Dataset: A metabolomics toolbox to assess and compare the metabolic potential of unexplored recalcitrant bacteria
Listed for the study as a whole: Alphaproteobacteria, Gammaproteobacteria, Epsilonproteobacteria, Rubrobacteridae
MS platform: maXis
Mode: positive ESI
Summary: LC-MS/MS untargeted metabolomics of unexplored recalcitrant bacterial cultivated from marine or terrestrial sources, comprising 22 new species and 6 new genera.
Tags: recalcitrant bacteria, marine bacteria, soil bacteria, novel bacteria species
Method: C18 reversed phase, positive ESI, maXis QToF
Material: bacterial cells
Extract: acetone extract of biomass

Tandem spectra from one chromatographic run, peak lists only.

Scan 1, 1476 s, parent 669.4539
{669.4540, 100}, {309.2791, 3}, {307.2633, 2}, {634.4322, 1}, {310.2830, 1}, {634.9331, 1}, {308.2665, 1}, {95.0855, 1}

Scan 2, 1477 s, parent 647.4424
{647.4424, 100}, {309.2788, 2}, {307.2633, 2}, {310.2827, 1}, {308.2665, 1}

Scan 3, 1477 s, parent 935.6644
{935.6630, 100}, {595.3286, 2}, {933.7131, 1}, {669.4535, 1}

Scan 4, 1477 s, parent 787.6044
{787.6043, 100}, {669.4517, 2}, {786.0507, 1}, {785.5479, 1}, {669.9539, 1}, {785.5795, 1}

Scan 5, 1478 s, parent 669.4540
{669.4551, 100}, {309.2795, 4}, {307.2643, 3}, {310.2834, 1}, {308.2676, 1}, {667.5490, 1}

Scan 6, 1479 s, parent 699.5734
{699.5743, 100}, {669.4549, 42}, {669.9575, 10}, {697.4960, 9}, {697.9980, 8}, {647.4399, 4}, {665.9535, 4}, {665.4534, 4}, {647.9436, 3}, {666.4553, 2}

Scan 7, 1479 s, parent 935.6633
{935.6639, 100}, {595.3274, 2}, {669.4539, 2}, {669.9569, 2}, {933.7152, 1}

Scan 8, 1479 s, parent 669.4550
{669.4546, 100}, {309.2792, 4}, {307.2641, 3}, {310.2826, 1}, {308.2673, 1}, {667.5457, 1}

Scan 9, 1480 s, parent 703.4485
{669.4541, 100}, {669.9557, 86}, {670.4573, 32}, {670.9603, 12}, {701.5785, 9}, {701.4815, 4}

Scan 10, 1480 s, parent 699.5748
{699.5746, 100}, {669.4547, 48}, {669.9556, 10}, {697.9975, 10}, {697.4963, 10}, {665.4521, 6}, {665.9546, 5}, {647.4411, 2}, {666.4574, 2}, {647.9424, 2}

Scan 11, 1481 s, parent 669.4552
{669.4553, 100}, {309.2801, 4}, {307.2642, 4}, {310.2832, 1}, {308.2677, 1}, {81.0697, 1}

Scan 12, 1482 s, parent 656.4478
{656.4471, 100}, {307.2641, 2}, {283.2645, 2}, {654.4682, 2}, {653.9730, 2}, {309.2791, 2}, {95.0851, 1}, {589.4804, 1}, {625.4303, 1}, {310.2829, 1}
